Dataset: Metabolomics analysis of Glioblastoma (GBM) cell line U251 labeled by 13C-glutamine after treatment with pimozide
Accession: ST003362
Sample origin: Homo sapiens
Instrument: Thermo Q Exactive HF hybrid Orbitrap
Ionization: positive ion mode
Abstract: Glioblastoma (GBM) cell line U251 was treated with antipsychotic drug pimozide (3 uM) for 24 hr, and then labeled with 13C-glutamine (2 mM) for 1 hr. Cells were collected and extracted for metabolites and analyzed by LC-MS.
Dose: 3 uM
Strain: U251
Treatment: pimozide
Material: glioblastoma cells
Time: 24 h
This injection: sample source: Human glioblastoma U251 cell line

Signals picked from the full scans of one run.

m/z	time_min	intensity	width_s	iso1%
199.990	7.43	1.0e6	3	-
288.058	7.43	4.9e5	3	-
281.993	7.43	3.3e5	3	-
91.049	7.43	2.8e5	3	-
204.004	7.43	7.3e5	3	-
267.977	7.43	3.3e5	3	15
271.991	7.43	2.4e5	3	-
203.000	7.43	2.0e5	3	-
156.026	7.44	2.3e5	2	-
137.055	7.44	1.0e6	3	-
88.039	7.44	3.4e5	3	-
116.034	7.44	2.7e5	3	-
120.047	7.44	1.9e5	3	-
193.982	7.44	2.7e5	3	-
97.065	7.50	2.0e5	14	-
225.132	7.50	2.2e5	5	-
277.102	7.50	1.8e5	3	-
133.080	7.51	3.7e5	16	-
170.032	7.52	1.0e6	3	-
231.988	7.53	4.5e5	3	-
194.032	7.53	3.3e5	4	-
427.978	7.53	2.1e5	4	-
256.006	7.53	8.6e5	3	-
323.993	7.53	3.5e5	4	-
152.022	7.53	2.8e5	4	-
293.962	7.53	1.8e5	3	-
249.998	7.54	1.2e6	3	-
445.060	7.54	1.1e6	2	13
253.970	7.54	9.2e5	3	-
277.988	7.54	8.3e5	3	-
114.066	7.54	8.0e5	12	-
259.978	7.54	7.8e5	3	-
164.930	7.54	5.3e5	3	-
359.991	7.54	4.3e5	3	-
280.092	7.54	3.5e5	4	-
296.065	7.54	2.0e5	3	-
423.078	7.54	1.2e6	2	12
467.042	7.54	4.2e5	2	-
345.975	7.54	4.1e5	3	-
489.024	7.54	1.9e5	2	-
338.009	7.54	3.7e5	3	-
357.249	7.54	3.1e5	7	-
219.062	7.54	2.6e5	4	-
369.248	7.56	8.3e5	7	-
185.128	7.56	1.2e6	7	23
179.128	7.58	4.7e5	7	21
243.157	7.58	4.8e5	5	-
327.119	7.60	2.2e5	28	-
176.037	7.60	3.3e5	4	-
343.114	7.61	2.6e5	31	-
401.154	7.61	2.5e5	31	-
484.276	7.63	2.2e5	5	-
345.130	7.64	6.0e5	31	-
243.026	7.64	1.9e5	4	-
283.018	7.64	2.7e5	4	-
335.073	7.65	8.6e5	2	10
357.130	7.65	3.3e5	31	-
357.055	7.65	2.9e5	3	12
168.989	7.66	5.4e5	3	-
190.971	7.66	3.1e5	3	-
150.979	7.66	2.5e5	3	-
212.953	7.66	1.8e5	3	-
625.113	7.67	6.0e5	3	19
674.031	7.67	2.8e5	3	24
646.043	7.67	1.9e5	3	19
652.051	7.67	9.2e5	3	18
204.086	7.67	4.3e5	3	-
205.081	7.68	3.2e5	4	-
287.089	7.69	8.9e5	29	-
301.104	7.69	3.3e5	30	-
299.089	7.69	5.2e5	30	-
283.094	7.70	2.5e5	27	-
321.102	7.71	1.9e5	2	15
299.121	7.72	8.7e5	3	15
282.156	7.72	3.0e5	3	-
225.052	7.72	1.8e5	23	-
180.904	7.73	4.1e5	2	-
168.064	7.73	2.3e5	2	-
284.888	7.73	2.1e5	2	-
132.077	7.74	1.2e6	6	-
382.865	7.74	3.4e5	6	-
249.071	7.75	4.6e5	3	10
273.037	7.75	2.7e5	4	-
124.937	7.75	2.5e5	6	-
480.842	7.75	2.1e5	4	-
158.922	7.75	1.1e6	6	-
191.066	7.75	6.0e5	3	8
278.880	7.75	4.3e5	5	-
458.860	7.76	5.4e5	3	-
360.883	7.76	5.2e5	4	-
338.901	7.76	9.7e5	3	-
436.878	7.76	4.7e5	2	-
256.899	7.76	3.3e5	3	-
144.982	7.76	2.4e5	5	-
120.966	7.77	5.7e5	4	-
116.011	7.77	3.4e5	4	-
204.086	7.77	7.9e5	2	8
186.076	7.77	4.2e5	2	-
138.055	7.77	3.9e5	2	-
450.018	7.77	3.1e5	5	13
293.097	7.77	2.9e5	3	-
144.065	7.77	1.8e5	2	-
428.036	7.78	1.4e6	4	14
274.014	7.78	2.7e5	14	-
336.201	7.78	2.5e5	4	-
278.159	7.78	2.3e5	5	-
352.196	7.78	1.9e5	4	-
176.961	7.78	1.8e5	4	-
187.000	7.78	1.9e5	3	-
142.026	7.78	2.0e5	3	-
236.149	7.79	2.5e5	3	-
153.077	7.79	2.3e5	5	-
198.027	7.79	2.0e5	3	-
405.009	7.79	9.0e5	4	-
489.114	7.79	3.6e5	3	-
116.070	7.79	3.0e5	6	-
261.037	7.79	1.9e5	3	-
611.024	7.79	1.8e5	4	23
584.088	7.80	1.4e6	3	20
589.043	7.80	7.5e5	3	19
228.099	7.80	5.1e5	4	-
258.110	7.80	5.0e5	3	11
324.058	7.80	3.7e5	5	-
615.152	7.80	3.3e5	3	26
135.066	7.80	3.6e5	5	-
197.079	7.80	3.0e5	73	14
172.120	7.80	2.2e5	4	22
152.093	7.80	5.7e5	5	-
136.062	7.80	4.6e5	8	-
268.104	7.81	1.2e6	4	11
385.128	7.81	3.1e5	5	21
263.123	7.81	3.1e5	2	12
422.035	7.81	3.9e5	6	12
180.105	7.83	2.8e5	170	-
303.047	7.84	3.6e5	4	10
104.070	7.85	3.2e5	5	-
188.139	7.86	3.1e5	3	-
245.056	7.87	6.4e5	3	8
204.026	7.90	2.0e5	9	-
187.001	7.90	1.1e6	8	-
208.982	7.91	5.0e5	8	-
140.994	7.91	3.4e5	8	-
172.979	7.91	2.0e5	20	-
144.063	7.91	1.2e6	7	4
246.181	7.95	1.3e6	5	12
427.094	7.95	2.3e5	3	17
205.154	7.95	1.1e6	5	9
372.544	7.96	2.1e5	3	-
744.080	7.96	2.0e5	3	-
261.200	8.00	2.6e5	4	-
618.173	8.01	1.3e6	3	22
613.156	8.01	1.0e6	3	26
312.099	8.01	8.9e5	3	17
623.190	8.01	4.7e5	3	15
310.590	8.01	2.9e5	3	52
640.156	8.01	2.1e5	3	22
308.082	8.02	2.3e5	4	57
294.058	8.02	7.2e5	5	-
357.130	8.02	2.1e5	51	-
320.995	8.02	3.4e5	4	-
314.987	8.02	1.8e5	4	-
175.144	8.06	2.1e5	4	-
389.131	8.16	1.9e5	4	16
603.023	8.19	2.0e5	3	21
598.067	8.19	5.8e5	4	19
287.244	8.19	3.5e5	7	17
405.008	8.19	2.6e5	4	13
170.092	8.21	2.9e5	14	-
444.031	8.25	2.2e5	6	-
404.025	8.25	2.0e5	7	-
358.029	8.42	2.8e5	6	-
362.984	8.43	4.9e5	5	8
322.992	8.43	8.9e5	4	7
371.013	8.45	2.6e5	4	9
243.026	8.45	2.2e5	4	-
841.776	8.53	2.0e5	5	-
191.076	8.54	6.8e5	4	8
84.081	8.54	1.2e6	3	-
129.102	8.54	8.4e5	3	-
185.068	8.54	2.4e5	3	-
841.860	8.55	2.4e5	2	-
148.110	8.55	3.5e5	3	-
359.166	8.56	2.3e5	6	-
841.944	8.62	2.0e5	2	-
179.062	8.63	3.6e5	4	-
95.060	8.64	2.8e5	4	-
93.045	8.64	1.9e5	4	-
194.032	8.64	6.7e5	4	-
200.040	8.64	3.5e5	4	-
157.073	8.65	5.3e5	4	-
841.695	8.65	2.3e5	1	-
841.945	8.66	2.5e5	1	-
266.966	8.67	2.6e5	4	-
158.092	8.68	4.1e5	4	-
219.082	8.68	2.2e5	4	-
176.115	8.69	7.3e5	4	-
349.230	8.69	1.4e6	3	15
130.097	8.69	4.2e5	4	-
213.074	8.69	3.3e5	4	-
841.860	8.69	2.3e5	2	-
104.107	8.70	5.7e5	18	-
309.165	8.71	2.5e5	4	12
116.070	8.75	5.4e5	9	7
133.097	8.76	6.6e5	4	-
325.160	8.76	4.5e5	4	15
487.214	8.77	6.9e5	4	22
268.104	8.88	1.4e6	16	11
204.134	8.92	1.8e5	4	-
144.102	8.95	5.2e5	4	7
265.112	9.06	3.6e5	13	-
159.149	9.12	2.8e5	8	10
144.063	9.12	1.9e5	12	-
69.045	9.15	2.5e5	129	-
74.096	9.16	3.4e5	28	-
222.112	9.17	1.1e6	2	12
309.137	9.17	1.2e6	1	15
188.074	9.17	2.0e5	1	-
129.052	9.17	7.6e5	1	-
206.152	9.17	6.3e5	1	22
152.070	9.17	4.6e5	2	-
146.117	9.17	4.1e5	1	-
180.088	9.17	3.8e5	1	-
453.766	9.17	3.6e5	1	57
156.077	9.17	3.2e5	2	-
464.277	9.17	2.9e5	1	50
192.159	9.17	2.4e5	1	-
88.112	9.17	2.4e5	1	-
251.166	9.17	2.4e5	1	26
620.933	9.17	2.3e5	1	-
124.097	9.17	2.1e5	1	-
142.122	9.17	2.1e5	1	-
160.133	9.17	2.0e5	1	-
118.122	9.17	1.8e5	3	-
102.128	9.17	1.2e6	5	7
170.081	9.17	8.8e5	1	9
420.761	9.17	6.7e5	1	44
136.062	9.17	5.6e5	3	-
229.202	9.17	4.9e5	6	13
308.091	9.17	3.3e5	1	17
327.596	9.17	3.1e5	2	27
401.711	9.17	2.9e5	1	45
271.181	9.17	2.9e5	1	36
174.149	9.17	2.6e5	24	-
313.107	9.17	2.6e5	2	-
116.107	9.17	2.6e5	1	-
330.104	9.18	4.0e5	2	24
252.162	9.18	2.5e5	4	-
192.102	9.18	2.3e5	3	-
185.165	9.18	1.1e6	6	11
89.071	9.18	3.1e5	6	-
200.092	9.18	1.8e5	2	-
102.115	9.18	2.2e5	35	-
209.092	9.19	2.8e5	3	-
218.138	9.20	2.4e5	31	-
323.057	9.20	1.8e5	2	-
252.109	9.20	9.0e5	2	-
152.056	9.20	1.2e6	2	3
269.088	9.20	9.7e5	2	13
327.140	9.20	6.1e5	3	18
342.151	9.21	1.9e5	2	-
502.002	9.21	3.6e5	62	14
269.136	9.21	2.8e5	84	-
484.974	9.21	2.3e5	53	-
529.984	9.21	2.1e5	54	-
218.186	9.21	2.0e5	4	-
199.180	9.23	5.0e5	5	11
156.149	9.27	1.9e5	10	-
177.007	9.30	4.7e5	60	-
116.986	9.30	3.1e5	59	-
311.146	9.30	2.7e5	84	-
253.104	9.30	1.8e5	12	-
290.085	9.30	2.0e5	3	-
218.033	9.31	2.7e5	55	-
100.075	9.31	6.1e5	6	-
158.012	9.34	4.7e5	58	-
177.102	9.35	2.6e5	3	-
262.164	9.37	6.4e5	7	16
280.090	9.37	6.1e5	3	10
258.108	9.37	4.7e5	4	14
267.120	9.37	2.7e5	82	-
247.128	9.40	5.0e5	3	-
278.159	9.40	2.4e5	45	-
297.130	9.40	1.9e5	57	-
369.150	9.41	1.9e5	3	-
210.050	9.41	1.3e6	3	10
131.049	9.41	1.2e6	3	-
149.059	9.41	7.6e5	3	-
91.054	9.41	4.0e5	3	-
419.190	9.41	3.1e5	6	-
118.065	9.41	2.4e5	3	-
472.253	9.41	1.8e5	2	-
204.042	9.42	7.2e5	3	-
107.049	9.42	7.1e5	3	-
228.099	9.42	2.7e5	6	-
414.210	9.42	2.1e5	3	-
93.070	9.42	1.9e5	4	-
534.191	9.42	2.0e5	2	-
431.188	9.42	2.0e5	5	-
264.054	9.42	5.0e5	4	-
357.151	9.42	3.7e5	9	-
226.024	9.42	2.1e5	3	-
415.165	9.42	1.8e5	4	-
121.078	9.42	1.8e5	3	-
336.250	9.42	1.8e5	19	-
435.161	9.42	2.5e5	9	-
352.195	9.42	2.1e5	4	-
426.210	9.42	1.9e5	3	-
345.151	9.43	6.4e5	89	19
158.996	9.43	5.1e5	48	-
343.171	9.43	2.0e5	83	-
283.115	9.43	3.7e5	82	-
373.124	9.43	3.2e5	60	-
375.141	9.43	1.8e5	40	-
200.023	9.44	7.7e5	51	-
140.002	9.44	1.1e6	44	-
329.156	9.44	6.7e5	116	-
299.089	9.44	3.9e5	82	-
181.028	9.44	1.9e5	27	-
361.125	9.45	5.1e5	82	20
341.156	9.45	3.1e5	113	20
459.222	9.45	2.2e5	11	16
100.075	9.47	1.2e6	4	-
301.104	9.49	2.4e5	82	-
157.141	9.50	2.3e5	24	-
204.226	9.53	8.5e5	103	-
287.088	9.53	6.5e5	40	-
112.112	9.53	2.5e5	105	-
320.096	9.56	3.6e5	3	14
336.069	9.56	2.2e5	3	-
298.114	9.56	2.2e5	3	-
385.235	9.57	1.8e5	6	-
189.052	9.58	2.6e5	13	-
168.123	9.58	8.4e5	22	6
174.160	9.64	2.1e5	5	-
271.074	9.67	1.2e6	6	13
100.075	9.69	5.0e5	5	-
130.134	9.69	5.0e5	6	-
235.184	9.70	4.1e5	4	10
137.096	9.71	3.5e5	27	-
237.086	9.72	2.1e5	3	-
102.115	9.76	1.9e5	38	-
157.974	9.76	1.1e6	9	5
200.996	9.76	4.6e5	9	-
175.985	9.77	5.9e5	9	-
177.980	9.77	2.2e5	9	-
199.001	9.78	1.2e6	9	-
326.145	9.83	2.3e5	3	-
240.101	9.85	2.6e5	3	-
271.115	9.92	7.2e5	82	-
285.130	9.93	3.6e5	83	-
208.133	9.94	2.6e5	19	15
280.128	9.94	2.0e5	3	-
279.091	9.95	2.0e5	3	-
211.094	9.96	2.1e5	39	-
313.161	9.96	2.1e5	41	-
234.181	9.97	1.3e6	5	12
199.127	10.02	2.7e5	6	-
351.184	10.03	9.5e5	9	-
138.091	10.05	1.3e6	91	-
157.083	10.05	4.8e5	23	-
298.186	10.06	1.2e6	4	15
103.123	10.07	2.3e5	3	-
86.096	10.07	2.0e5	3	-
239.175	10.07	3.2e5	4	-
173.128	10.08	8.0e5	7	7
385.183	10.08	3.0e5	114	-
490.226	10.08	2.5e5	2	-
459.222	10.08	2.3e5	13	-
365.227	10.08	2.1e5	3	-
443.225	10.08	2.0e5	41	-
302.195	10.08	4.8e5	3	-
359.167	10.08	2.8e5	58	-
316.222	10.08	1.9e5	2	-
122.096	10.09	3.9e5	34	-
115.075	10.09	2.9e5	9	-
133.086	10.09	2.6e5	16	-
177.112	10.09	1.9e5	6	-
463.215	10.09	1.5e6	3	17
403.194	10.09	4.4e5	20	-
483.991	10.09	4.2e5	56	-
419.190	10.09	4.0e5	6	-
352.194	10.09	3.8e5	6	-
296.257	10.09	3.8e5	6	-
264.081	10.09	3.1e5	4	-
499.163	10.09	2.7e5	2	-
334.185	10.09	2.5e5	5	-
433.203	10.09	2.3e5	1	-
477.230	10.09	2.3e5	7	-
489.229	10.09	2.0e5	6	-
184.096	10.10	9.9e5	3	8
340.195	10.10	2.8e5	4	-
181.122	10.10	1.9e5	5	-
396.221	10.10	1.8e5	1	-
274.164	10.10	1.8e5	2	-
90.055	10.10	3.3e5	3	-
260.149	10.10	2.4e5	6	-
392.227	10.10	2.1e5	3	-
431.189	10.10	2.0e5	6	-
354.211	10.10	1.9e5	4	-
483.191	10.10	7.6e5	3	-
